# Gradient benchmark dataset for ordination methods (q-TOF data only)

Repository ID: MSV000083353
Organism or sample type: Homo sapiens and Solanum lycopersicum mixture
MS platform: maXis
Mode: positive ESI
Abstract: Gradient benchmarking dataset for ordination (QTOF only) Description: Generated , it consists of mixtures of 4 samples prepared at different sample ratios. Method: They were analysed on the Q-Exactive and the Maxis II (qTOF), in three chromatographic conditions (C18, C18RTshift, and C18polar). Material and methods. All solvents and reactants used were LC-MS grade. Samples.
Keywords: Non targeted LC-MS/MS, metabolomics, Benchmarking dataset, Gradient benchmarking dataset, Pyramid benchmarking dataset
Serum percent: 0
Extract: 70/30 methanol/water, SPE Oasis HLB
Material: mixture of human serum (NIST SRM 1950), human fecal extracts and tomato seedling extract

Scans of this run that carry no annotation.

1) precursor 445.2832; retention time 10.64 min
77.037 | 67
91.061 | 77
93.065 | 66
95.086 | 156
105.067 | 96
107.074 | 62
109.059 | 68
119.086 | 78
121.082 | 65
121.098 | 93
123.029 | 71
123.073 | 63
131.082 | 68
134.111 | 60
137.093 | 124
145.096 | 61
147.112 | 95
149.096 | 87
159.110 | 147
163.120 | 69
164.081 | 78
165.090 | 999
173.098 | 110
179.179 | 61
201.043 | 70
203.107 | 166
203.183 | 71
205.113 | 60
217.156 | 88
221.197 | 70
303.268 | 239
337.208 | 70
385.270 | 946
386.271 | 207
399.788 | 61
443.343 | 114

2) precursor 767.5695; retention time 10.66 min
109.098 | 44
184.073 | 312
195.137 | 53
215.180 | 98
221.150 | 45
309.256 | 98
337.253 | 146
339.271 | 99
355.263 | 392
356.261 | 98
357.227 | 63
357.278 | 999
358.283 | 325
373.270 | 141
729.544 | 43
730.541 | 42

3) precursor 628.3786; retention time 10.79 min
103.862 | 57
119.083 | 80
135.119 | 61
149.132 | 62
182.048 | 999
183.056 | 84
184.037 | 65
194.049 | 347
195.054 | 100
196.065 | 60
219.133 | 105
237.105 | 70
250.111 | 525
251.115 | 83
307.172 | 54
323.146 | 56
333.113 | 52
347.218 | 94
354.247 | 59
542.305 | 61
560.304 | 77
572.302 | 65
610.388 | 79
625.040 | 157
625.437 | 58

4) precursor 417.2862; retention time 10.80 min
91.049 | 43
109.102 | 43
119.087 | 43
123.082 | 100
146.100 | 47
151.075 | 999
152.079 | 178
153.042 | 53
165.091 | 122
173.096 | 54
176.084 | 71
177.086 | 166
185.134 | 49
191.106 | 404
205.123 | 152
253.191 | 50
319.230 | 45
415.322 | 44
417.290 | 53

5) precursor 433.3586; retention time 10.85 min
123.078 | 42
151.074 | 999
152.078 | 121
191.106 | 147
205.122 | 56

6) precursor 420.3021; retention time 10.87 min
95.084 | 56
108.043 | 177
110.059 | 87
136.038 | 999
137.043 | 40
138.053 | 73
154.048 | 139
402.302 | 138
403.301 | 43

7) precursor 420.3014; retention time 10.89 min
108.043 | 151
110.058 | 76
136.038 | 999
137.040 | 98
154.049 | 125
376.319 | 50
402.299 | 174
403.301 | 47

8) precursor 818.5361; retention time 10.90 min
137.059 | 40
184.071 | 162
262.254 | 260
280.234 | 55
280.263 | 128
281.284 | 43
299.257 | 999
300.260 | 241
360.233 | 154
362.309 | 59
404.321 | 114
415.316 | 72
420.307 | 196
422.323 | 290
423.325 | 114
434.267 | 55
437.182 | 43
520.317 | 41
640.469 | 244
658.477 | 248
659.475 | 61
816.582 | 49
818.530 | 48

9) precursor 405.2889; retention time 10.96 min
91.055 | 207
95.085 | 223
113.057 | 999
161.131 | 207
184.074 | 348
217.201 | 199
231.101 | 187

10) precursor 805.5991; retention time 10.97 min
138.058 | 62
180.100 | 100
184.072 | 444
186.076 | 75
204.086 | 119
301.153 | 181
405.297 | 999
406.300 | 276
423.307 | 325
424.320 | 50
425.236 | 41
462.194 | 44

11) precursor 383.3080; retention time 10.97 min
93.065 | 49
95.046 | 218
95.087 | 59
105.069 | 47
107.086 | 59
109.062 | 99
113.059 | 999
114.066 | 52
119.085 | 42
133.101 | 61
305.285 | 483
306.294 | 44
323.294 | 116

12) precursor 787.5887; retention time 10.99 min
184.072 | 999
185.076 | 71
405.297 | 900
406.300 | 252
407.302 | 41

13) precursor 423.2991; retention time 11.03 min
95.088 | 335
110.094 | 297
111.044 | 290
121.101 | 279
123.114 | 311
132.007 | 279
135.119 | 398
136.034 | 999
184.067 | 300
215.017 | 283
363.284 | 625
403.304 | 370
420.304 | 318
421.191 | 346
421.316 | 433

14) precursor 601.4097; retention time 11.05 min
120.085 | 93
133.099 | 155
143.091 | 88
144.091 | 114
145.100 | 172
147.112 | 115
151.074 | 91
159.117 | 191
163.108 | 184
165.091 | 653
173.129 | 115
175.145 | 97
181.119 | 125
185.126 | 98
193.123 | 90
203.141 | 367
204.145 | 87
207.132 | 126
211.155 | 130
213.165 | 86
221.153 | 999
222.159 | 90
247.167 | 149
274.197 | 138
281.189 | 109
286.185 | 99
287.202 | 153
299.198 | 176
311.197 | 102
325.216 | 124
339.231 | 96
340.238 | 220
352.238 | 234
421.304 | 97
427.282 | 90
440.287 | 147

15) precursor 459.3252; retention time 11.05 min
123.041 | 116
144.077 | 185
223.084 | 58
224.094 | 999
225.102 | 140
237.103 | 139
251.120 | 42
347.134 | 87
431.338 | 42

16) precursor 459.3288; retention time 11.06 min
144.078 | 130
223.086 | 60
224.093 | 999
225.096 | 210
237.102 | 171
291.071 | 62
347.137 | 42
403.201 | 47
431.349 | 59

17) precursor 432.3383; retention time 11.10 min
120.079 | 999
121.080 | 103
131.048 | 104
149.061 | 48
151.078 | 95
166.085 | 281
171.115 | 50

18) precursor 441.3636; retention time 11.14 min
95.083 | 185
97.100 | 203
109.099 | 222
122.100 | 187
123.040 | 240
123.114 | 476
133.096 | 345
135.114 | 861
137.096 | 416
137.131 | 213
145.100 | 251
147.111 | 279
149.096 | 750
149.130 | 203
163.149 | 281
175.147 | 318
177.164 | 288
180.145 | 224
187.151 | 185
189.125 | 210
191.177 | 334
205.167 | 226
209.079 | 254
213.162 | 304
217.163 | 194
229.194 | 290
233.189 | 873
235.171 | 674
241.197 | 210
243.199 | 185
285.221 | 345
287.233 | 999
288.240 | 345
317.252 | 222

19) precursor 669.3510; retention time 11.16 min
231.111 | 43
286.028 | 252
288.025 | 82
306.278 | 999
307.283 | 190
318.055 | 191
348.068 | 44
364.101 | 66

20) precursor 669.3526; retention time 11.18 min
115.960 | 55
206.157 | 48
286.026 | 225
305.168 | 48
306.279 | 999
307.282 | 169
318.053 | 168
320.043 | 48
335.231 | 50
346.073 | 90
364.095 | 211
367.166 | 48
496.483 | 117
544.378 | 53
622.029 | 115
623.047 | 45
666.548 | 63
667.420 | 54
667.510 | 52

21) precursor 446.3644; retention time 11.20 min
149.094 | 64
164.082 | 242
165.090 | 999
166.095 | 102
175.110 | 47
177.091 | 102
189.090 | 42
191.105 | 65
203.108 | 75
205.123 | 157
219.137 | 47
231.139 | 46
428.365 | 311
429.370 | 95

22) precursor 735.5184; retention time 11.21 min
88.087 | 43
103.056 | 44
124.999 | 57
134.981 | 44
151.073 | 52
184.073 | 859
185.076 | 49
186.079 | 70
307.144 | 62
316.146 | 58
321.249 | 42
353.147 | 43
414.296 | 56
425.346 | 61
592.437 | 999
593.446 | 356
594.434 | 98
608.429 | 40
609.436 | 48
610.447 | 736
611.443 | 360
612.454 | 85
613.446 | 43
632.400 | 41
717.517 | 701
718.523 | 248
719.524 | 62
732.536 | 50
733.457 | 43
733.514 | 44
735.529 | 556

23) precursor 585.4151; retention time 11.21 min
109.097 | 111
119.086 | 150
121.101 | 120
131.083 | 196
133.102 | 126
143.083 | 128
145.100 | 203
156.094 | 116
157.099 | 166
159.118 | 138
165.089 | 307
170.109 | 89
171.118 | 177
173.131 | 163
175.147 | 169
183.116 | 91
187.145 | 153
193.102 | 97
197.134 | 233
199.148 | 104
203.140 | 181
209.132 | 156
217.158 | 89
221.151 | 308
222.161 | 143
223.148 | 101
247.168 | 113
299.139 | 999
300.143 | 269
301.155 | 242
352.240 | 148
491.336 | 94
492.352 | 108
504.361 | 225
505.369 | 99
558.015 | 284

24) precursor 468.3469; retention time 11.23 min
165.080 | 149
185.957 | 130
186.063 | 999
187.069 | 256
204.080 | 151
205.079 | 135
218.162 | 111
305.282 | 659
407.201 | 105
465.382 | 127

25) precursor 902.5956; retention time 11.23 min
321.258 | 46
339.267 | 127
357.279 | 90
492.311 | 999
493.313 | 340
494.317 | 49
510.323 | 52

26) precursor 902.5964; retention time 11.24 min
321.256 | 40
339.268 | 147
357.278 | 87
492.310 | 999
493.314 | 320
494.315 | 57
510.320 | 55

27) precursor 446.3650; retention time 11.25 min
149.096 | 47
164.083 | 273
165.090 | 999
166.094 | 128
177.090 | 79
191.106 | 68
203.105 | 75
205.121 | 157
428.363 | 361
429.368 | 114

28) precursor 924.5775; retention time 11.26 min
115.073 | 93
184.076 | 113
197.075 | 107
468.364 | 196
477.363 | 147
478.353 | 118
492.310 | 134
532.305 | 999
533.312 | 143
906.580 | 106
922.016 | 360
922.568 | 197
923.034 | 139

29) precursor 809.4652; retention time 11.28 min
180.101 | 283
181.103 | 47
184.073 | 999
285.123 | 73
303.171 | 290
304.169 | 83
461.192 | 41
462.200 | 73
489.306 | 48
666.394 | 66

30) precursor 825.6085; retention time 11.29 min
357.276 | 135
358.277 | 48
397.309 | 999
398.314 | 232

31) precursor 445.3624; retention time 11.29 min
137.095 | 44
149.096 | 67
163.112 | 53
164.081 | 188
165.090 | 999
166.094 | 108
177.090 | 100
189.127 | 57
191.103 | 71
203.105 | 64
205.122 | 319
206.126 | 49
231.136 | 42
428.363 | 173
429.366 | 81

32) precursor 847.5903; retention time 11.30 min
165.088 | 522
333.243 | 398
357.279 | 442
455.312 | 656
462.236 | 393
463.315 | 999
845.438 | 402
845.576 | 532

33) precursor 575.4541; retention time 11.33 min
95.047 | 91
95.085 | 183
97.099 | 106
105.068 | 166
107.084 | 231
109.099 | 234
119.084 | 202
121.100 | 133
123.116 | 318
125.094 | 142
133.100 | 359
135.115 | 316
137.130 | 172
139.109 | 99
147.116 | 346
149.131 | 255
151.109 | 175
153.125 | 90
157.102 | 92
161.130 | 192
165.125 | 286
175.147 | 188
177.161 | 106
185.130 | 90
189.111 | 109
193.123 | 126
195.135 | 107
231.207 | 126
249.223 | 161
259.205 | 133
263.236 | 221
277.214 | 999
278.219 | 219
279.229 | 107
295.224 | 353
557.450 | 86

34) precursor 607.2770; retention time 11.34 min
81.065 | 70
133.107 | 100
137.054 | 100
177.051 | 82
261.146 | 71
277.213 | 86
311.289 | 74
409.329 | 175
459.252 | 71
460.216 | 97
461.232 | 84
506.191 | 84
506.232 | 111
519.236 | 69
547.271 | 999
548.276 | 496
549.266 | 79
575.253 | 80
604.441 | 68

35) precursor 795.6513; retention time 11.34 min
184.072 | 105
362.304 | 102
409.327 | 999
410.332 | 226
538.512 | 62

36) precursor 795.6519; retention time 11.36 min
184.072 | 116
299.260 | 47
409.328 | 999
410.329 | 216
538.514 | 48

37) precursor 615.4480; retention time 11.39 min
165.053 | 51
165.095 | 46
199.022 | 123
221.152 | 54
244.107 | 40
251.122 | 45
295.148 | 46
307.185 | 58
317.206 | 273
318.204 | 132
319.222 | 58
323.111 | 56
329.242 | 230
333.166 | 56
334.203 | 70
335.218 | 999
336.219 | 186
337.178 | 51
337.236 | 540
338.234 | 61
339.247 | 129
342.137 | 43
555.392 | 55
558.011 | 40
595.379 | 45
595.433 | 351
596.433 | 150
597.410 | 44
597.456 | 121
599.448 | 81
600.453 | 43
613.441 | 599

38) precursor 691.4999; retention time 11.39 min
153.051 | 42
153.071 | 41
181.084 | 83
193.076 | 41
213.057 | 59
213.160 | 69
253.070 | 40
254.153 | 56
279.234 | 44
329.247 | 42
333.237 | 69
339.284 | 105
353.230 | 524
354.230 | 212
355.259 | 185
359.246 | 52
389.233 | 41
391.248 | 58
409.255 | 999
410.260 | 262
411.232 | 51
427.200 | 41
576.503 | 73
675.426 | 42
688.457 | 62
688.513 | 57
689.396 | 84
689.490 | 396

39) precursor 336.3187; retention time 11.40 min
93.070 | 211
95.049 | 211
98.058 | 999
105.071 | 157
126.092 | 122
127.092 | 197
137.094 | 176
140.105 | 299
142.122 | 181
154.126 | 266
168.136 | 307
182.148 | 110
196.169 | 230
209.076 | 92
210.181 | 155
224.209 | 171
236.877 | 108
252.231 | 112
280.263 | 228
281.265 | 130
294.271 | 99
334.306 | 113

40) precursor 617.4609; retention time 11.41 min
169.098 | 50
179.069 | 52
199.025 | 84
209.078 | 68
233.146 | 49
283.114 | 59
285.008 | 51
289.946 | 95
289.995 | 53
309.948 | 53
317.205 | 96
319.221 | 72
329.965 | 51
331.945 | 104
335.218 | 820
336.226 | 166
337.231 | 274
339.250 | 107
349.967 | 49
351.957 | 88
352.947 | 76
353.964 | 53
357.059 | 59
373.962 | 96
393.976 | 178
413.962 | 69
415.968 | 134
455.987 | 151
475.991 | 234
477.984 | 285
540.008 | 741
558.013 | 283
596.441 | 53
597.447 | 51
615.327 | 51
615.459 | 999
